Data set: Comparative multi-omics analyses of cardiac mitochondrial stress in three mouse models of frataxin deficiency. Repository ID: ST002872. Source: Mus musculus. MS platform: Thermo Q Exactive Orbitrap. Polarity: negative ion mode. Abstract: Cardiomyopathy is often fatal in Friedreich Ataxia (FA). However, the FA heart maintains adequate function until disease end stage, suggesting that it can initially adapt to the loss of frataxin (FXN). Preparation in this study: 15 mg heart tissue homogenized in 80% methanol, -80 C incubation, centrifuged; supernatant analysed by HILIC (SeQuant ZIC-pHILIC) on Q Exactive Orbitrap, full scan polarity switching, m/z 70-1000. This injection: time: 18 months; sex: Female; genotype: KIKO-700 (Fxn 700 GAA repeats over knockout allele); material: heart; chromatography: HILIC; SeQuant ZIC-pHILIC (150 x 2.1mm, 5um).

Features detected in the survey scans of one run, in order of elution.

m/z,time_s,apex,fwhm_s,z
107.008,236,1.3e4,25,-
174.019,236,1.2e4,23,-
166.062,237,1.4e4,76,-
220.101,237,1.3e4,13,-
199.072,237,1.2e4,45,-
140.018,237,1.2e4,11,-
206.033,240,3.8e4,54,-
119.976,240,1.9e4,12,-
177.048,240,1.9e4,56,-
212.056,240,1.4e4,25,-
151.022,240,1.2e4,8,-
94.925,241,3.7e4,110,-
308.100,241,2.2e4,28,-
216.087,241,1.3e4,62,-
151.021,241,1.2e4,29,-
119.025,243,1.6e4,71,-
157.033,243,1.4e4,83,-
154.025,244,4.1e4,35,-
154.993,244,1.5e4,33,-
148.970,244,1.3e4,20,-
121.944,245,8.4e4,160,-
177.034,245,1.7e4,120,-
119.031,245,1.4e4,31,-
128.018,245,1.3e4,37,-
177.032,247,2.7e4,161,-
155.010,247,1.8e4,148,-
151.008,247,1.6e4,12,-
144.992,247,1.5e4,48,-
170.010,247,1.3e4,54,-
125.900,247,1.3e4,13,-
149.988,248,7.9e4,81,-
149.989,248,7.6e4,27,-
92.928,248,5.6e4,150,-
109.001,248,3.9e4,52,-
109.001,248,3.7e4,41,-
248.079,248,2.6e4,23,-
202.108,248,2.6e4,29,-
141.011,248,1.3e4,55,-
236.093,248,1.2e4,25,-
213.044,249,3.2e4,21,-
144.981,249,1.6e4,183,-
389.290,249,1.3e4,17,-
143.046,251,2.5e4,197,-
119.025,251,1.5e4,9,-
202.014,252,1.5e4,37,-
206.082,252,1.3e4,25,-
218.103,252,1.2e4,11,-
198.077,253,1.3e4,43,-
199.134,253,1.3e4,58,-
203.046,255,1.4e4,99,-
112.988,256,2.5e4,23,-
96.987,256,1.5e4,16,-
125.061,256,1.4e4,35,-
187.061,257,2.0e4,44,-
177.048,257,1.7e4,39,-
119.039,257,1.4e4,77,-
151.021,257,1.4e4,48,-
132.038,259,1.8e4,47,-
264.109,259,1.5e4,17,-
200.056,259,1.4e4,62,-
74.962,259,1.2e4,25,-
174.077,260,2.4e4,45,-
148.970,260,1.3e4,50,-
164.046,261,1.5e4,45,-
239.067,261,1.3e4,55,-
119.025,261,1.3e4,13,-
209.045,261,1.2e4,24,-
183.077,263,1.2e4,28,-
166.993,264,1.7e4,162,-
177.905,264,1.5e4,75,-
121.041,265,3.3e4,8,-
128.040,265,2.1e4,65,-
154.025,267,4.1e4,28,-
281.248,267,1.8e4,112,-
145.062,267,1.3e4,72,-
132.057,268,1.2e4,36,-
122.072,269,5.0e4,99,-
125.900,269,2.3e4,9,-
310.116,269,1.5e4,11,-
125.044,269,1.2e4,11,-
116.934,271,4.9e4,36,-
127.034,271,1.5e4,90,-
146.908,271,1.4e4,32,-
150.948,271,1.4e4,96,-
159.041,271,1.2e4,33,-
160.040,272,6.7e4,24,-
121.041,272,3.2e4,56,-
114.936,273,1.1e5,37,-
112.988,273,2.3e4,21,-
261.134,273,1.5e4,24,-
167.021,273,1.3e4,17,-
123.902,275,6.0e4,41,-
125.900,275,2.1e4,12,-
147.946,275,1.7e4,30,-
119.039,275,1.5e4,38,-
264.047,277,1.5e4,12,-
220.082,279,1.9e4,27,-
148.999,279,1.3e4,74,-
151.021,279,1.3e4,9,-
287.088,280,9.4e4,19,-
109.000,280,4.1e4,34,-
183.066,280,1.8e4,70,-
132.038,280,1.2e4,13,-
290.063,281,8.2e4,19,-
258.984,281,1.4e4,101,-
265.041,282,5.4e4,20,-
210.044,282,4.9e4,18,-
177.048,282,1.8e4,38,-
136.051,282,1.6e4,9,-
141.023,282,1.3e4,13,-
195.933,282,1.3e4,49,-
228.071,284,1.9e4,20,-
198.054,285,8.6e4,17,-
112.017,285,2.1e4,14,-
169.834,285,1.7e4,34,-
140.071,285,1.6e4,78,-
106.041,285,1.3e4,13,-
199.072,285,1.2e4,20,-
189.040,285,1.2e4,42,-
138.031,286,3.8e4,27,-
200.051,286,3.0e4,16,-
191.010,286,1.7e4,18,-
193.022,286,1.6e4,12,-
160.044,286,1.4e4,17,-
203.092,286,1.3e4,14,-
168.978,286,1.3e4,12,-
192.088,288,2.1e4,21,-
140.018,288,1.3e4,16,-
222.098,289,6.4e4,17,-
146.013,290,1.5e4,22,-
120.066,290,1.2e4,12,-
147.066,292,1.6e4,46,-
145.025,292,1.2e4,13,-
192.066,293,1.0e5,22,1
132.982,293,2.5e4,132,-
149.977,294,1.6e4,54,-
119.039,296,1.6e4,33,-
100.012,296,1.2e4,24,-
322.003,297,1.4e4,15,-
264.044,298,8.6e4,24,-
172.830,298,3.4e4,57,-
266.041,298,3.0e4,21,-
246.078,298,3.0e4,17,-
328.081,298,1.5e4,12,-
174.829,298,1.5e4,30,-
349.021,298,1.4e4,21,-
145.062,298,1.2e4,21,-
170.833,299,7.0e4,75,-
413.178,299,4.5e4,13,-
168.836,299,4.4e4,63,-
269.081,299,2.5e4,19,-
132.075,299,1.7e4,17,-
177.048,299,1.6e4,13,-
346.047,299,1.6e4,15,-
167.836,299,1.3e4,10,-
291.063,301,1.0e5,22,-
435.160,301,4.2e4,14,-
238.087,301,2.6e4,17,-
209.949,301,1.4e4,9,-
234.976,301,1.3e4,23,-
167.021,301,1.3e4,19,-
160.999,301,1.3e4,12,-
125.044,301,1.2e4,16,-
149.989,302,7.4e4,13,-
109.001,302,3.5e4,13,-
290.068,302,2.6e4,14,-
218.122,302,1.8e4,15,-
141.092,302,1.5e4,54,-
107.956,302,1.5e4,49,-
154.037,302,1.3e4,13,-
288.089,303,7.3e4,20,-
206.094,303,1.9e4,15,-
79.957,303,1.5e4,10,-
162.982,303,1.3e4,27,-
213.067,303,1.2e4,22,-
207.085,305,1.9e4,21,-
208.090,305,1.5e4,15,-
138.039,305,1.4e4,44,-
109.010,305,1.4e4,20,-
277.144,305,1.4e4,91,-
303.037,305,1.4e4,17,-
187.010,305,1.3e4,26,-
109.001,306,3.6e4,47,-
364.075,306,2.1e4,22,-
370.091,306,2.0e4,18,-
144.045,306,1.6e4,36,-
119.031,306,1.3e4,27,-
204.000,307,2.1e4,80,-
205.025,307,1.4e4,13,-
208.000,307,1.3e4,11,-
301.056,307,1.2e4,13,-
226.049,308,2.8e4,14,-
137.010,308,1.9e4,92,-
119.976,308,1.5e4,26,-
216.087,308,1.3e4,11,-
195.933,308,1.3e4,10,-
87.045,310,1.3e5,20,-
473.182,310,9.5e4,14,1
176.981,310,4.3e4,21,-
186.150,310,2.9e4,17,-
274.962,310,2.4e4,15,-
202.108,310,2.0e4,10,-
163.999,310,1.7e4,16,-
96.987,310,1.5e4,62,-
200.056,310,1.4e4,16,-
168.005,310,1.2e4,11,-
250.093,311,2.6e4,11,-
112.988,311,2.2e4,41,-
119.030,311,1.7e4,177,-
194.988,311,1.6e4,16,-
139.023,311,1.5e4,43,-
115.023,311,1.5e4,173,-
209.045,312,5.5e4,18,-
158.118,312,4.4e4,20,-
135.012,312,4.1e4,15,-
230.140,312,2.5e4,11,-
136.015,312,1.8e4,167,-
246.171,312,1.8e4,9,-
113.026,312,1.6e4,11,-
253.093,312,1.3e4,26,-
128.933,312,1.2e4,11,-
128.018,313,1.9e4,34,-
232.046,313,1.8e4,205,-
533.210,313,1.3e4,11,-
239.067,313,1.3e4,7,-
557.257,315,4.7e4,12,1
143.021,315,3.3e4,29,-
290.161,315,2.8e4,16,-
208.061,316,2.9e4,25,-
145.062,316,1.7e4,12,-
81.529,317,1.2e5,7,-
370.074,317,4.0e4,19,-
125.900,317,2.5e4,16,-
124.015,317,2.1e4,29,-
145.025,317,1.7e4,16,-
302.052,318,7.4e4,18,-
190.054,318,6.6e4,13,-
138.031,318,4.7e4,16,-
490.103,318,3.3e4,13,-
188.093,318,2.7e4,13,-
430.095,319,6.6e4,22,-
424.077,319,5.5e4,18,-
126.936,319,2.9e4,6,-
125.995,319,2.2e4,11,-
504.221,319,1.4e4,10,-
237.091,319,1.3e4,13,-
83.014,319,1.3e4,19,-
392.088,321,1.2e5,14,1
107.036,321,1.2e5,18,-
309.096,321,9.8e4,18,-
384.152,321,6.5e4,12,-
445.147,321,6.3e4,11,-
356.121,321,3.4e4,13,-
146.013,321,3.3e4,11,-
214.523,321,1.2e4,12,-
81.529,322,1.4e5,11,-
408.113,322,1.4e5,22,-
324.048,322,6.9e4,22,-
409.103,322,5.2e4,24,-
541.172,322,4.6e4,23,-
152.986,322,4.2e4,16,-
75.518,322,3.6e4,18,-
350.071,322,3.3e4,10,-
304.045,322,3.0e4,17,-
555.168,322,2.9e4,17,-
328.063,322,2.6e4,17,-
199.097,322,2.5e4,36,-
355.100,322,2.5e4,16,-
78.438,322,1.3e4,14,-
117.021,322,1.2e4,7,-
366.014,323,3.3e4,16,-
186.041,323,2.5e4,10,-
332.061,323,2.5e4,10,-
134.054,324,5.7e4,22,-
380.082,324,5.1e4,18,-
126.987,324,5.0e4,14,-
201.113,324,3.2e4,23,-
138.039,324,2.5e4,10,-
313.091,324,2.3e4,19,-
166.025,324,2.1e4,319,-
198.077,324,2.0e4,17,-
451.090,324,1.4e4,8,-
288.072,325,8.2e4,13,-
137.986,325,6.3e4,27,-
305.060,325,5.0e4,17,-
180.041,325,4.6e4,37,-
172.061,325,2.9e4,19,-
326.073,325,2.8e4,19,-
136.047,325,2.5e4,17,-
293.176,325,2.4e4,12,-
409.117,325,2.2e4,19,-
273.091,325,2.1e4,21,-
183.066,325,1.4e4,8,-
305.074,325,1.3e4,14,-
134.006,326,6.9e4,13,-
348.071,326,3.4e4,16,-
136.053,326,2.9e4,10,-
267.108,326,2.2e4,14,-
156.991,328,1.0e5,121,-
229.038,328,4.1e4,10,-
364.066,328,3.4e4,19,-
201.030,328,1.2e4,8,-
134.089,329,4.7e4,16,-
305.023,329,4.0e4,28,-
263.012,329,2.4e4,27,-
213.015,329,2.1e4,23,-
223.020,330,1.1e5,51,-
118.969,330,8.0e4,41,-
218.049,330,3.8e4,12,-
246.981,330,3.5e4,38,-
401.144,330,3.1e4,11,-
234.033,330,2.1e4,13,-
506.081,330,1.9e4,19,-
191.010,330,1.5e4,37,-
152.071,330,1.5e4,13,-
125.047,330,1.4e4,19,-
143.991,331,1.0e5,40,-
210.044,331,8.0e4,11,-
219.977,331,6.2e4,46,-
100.961,331,5.5e4,81,-
172.021,331,4.7e4,15,-
133.992,331,2.6e4,10,-
204.970,331,2.2e4,39,-
170.082,331,1.9e4,42,-
300.010,331,1.7e4,31,-
135.056,331,1.5e4,51,-
216.088,331,1.5e4,15,-
150.000,333,7.4e4,11,-
134.043,333,5.0e4,13,-
198.975,333,3.0e4,19,-
315.120,333,2.0e4,16,-
113.989,333,1.7e4,111,-
112.988,333,1.6e4,6,-
187.072,333,1.5e4,11,-
154.035,333,1.2e4,26,-
192.958,334,9.1e4,89,-
168.005,334,4.1e4,7,-
301.981,334,2.5e4,32,-
137.967,334,2.4e4,26,-
167.021,334,2.3e4,14,-
184.019,334,2.3e4,10,-
206.067,334,2.0e4,11,-
133.041,334,1.6e4,13,-
204.088,334,1.5e4,20,-
141.067,334,1.5e4,32,-
277.144,334,1.4e4,44,-
140.072,334,1.4e4,29,-
146.046,335,1.4e5,18,-
170.024,335,1.2e5,17,-
121.944,335,5.1e4,33,-
381.009,335,5.1e4,38,-
162.982,335,2.1e4,17,-
286.003,335,1.9e4,30,-
128.039,335,1.7e4,37,-
352.104,335,1.6e4,7,-
406.051,335,1.4e4,9,-
318.094,335,1.3e4,6,-
182.023,336,6.1e4,14,-
153.981,336,2.3e4,10,-
338.998,336,1.8e4,27,-
119.025,336,1.7e4,89,-
132.038,336,1.4e4,54,-
232.046,336,1.2e4,11,-
334.187,338,2.5e4,13,-
144.038,338,1.9e4,78,-
153.067,338,1.7e4,100,-
135.895,338,1.5e4,27,-
213.186,338,1.5e4,39,-
152.012,338,1.4e4,23,-
208.054,338,1.4e4,17,-
271.046,338,1.4e4,39,-
171.077,338,1.2e4,10,-
149.989,339,6.0e4,8,-
210.008,339,5.9e4,15,-
149.010,339,3.0e4,106,-
214.048,339,2.0e4,13,-
178.072,339,2.0e4,13,-
157.025,339,1.9e4,37,-
202.029,339,1.8e4,14,-
195.933,340,2.1e4,36,-
340.987,340,2.0e4,26,-
225.994,340,1.4e4,15,-
188.072,340,1.3e4,10,-
274.962,341,3.6e4,37,-
199.134,341,1.3e4,25,-
100.012,341,1.2e4,22,-
149.946,343,2.4e4,118,-
222.937,343,1.7e4,21,-
150.004,343,1.3e4,17,-
258.984,344,2.8e4,32,-
356.965,344,2.3e4,28,-
150.948,344,1.5e4,21,-
194.049,345,2.2e4,13,-
463.012,345,2.0e4,36,-
260.981,345,1.2e4,18,-
146.028,347,5.1e4,13,-
186.113,347,3.5e4,14,-
123.045,347,2.1e4,153,-
94.925,347,1.9e4,50,-
183.006,347,1.5e4,18,-
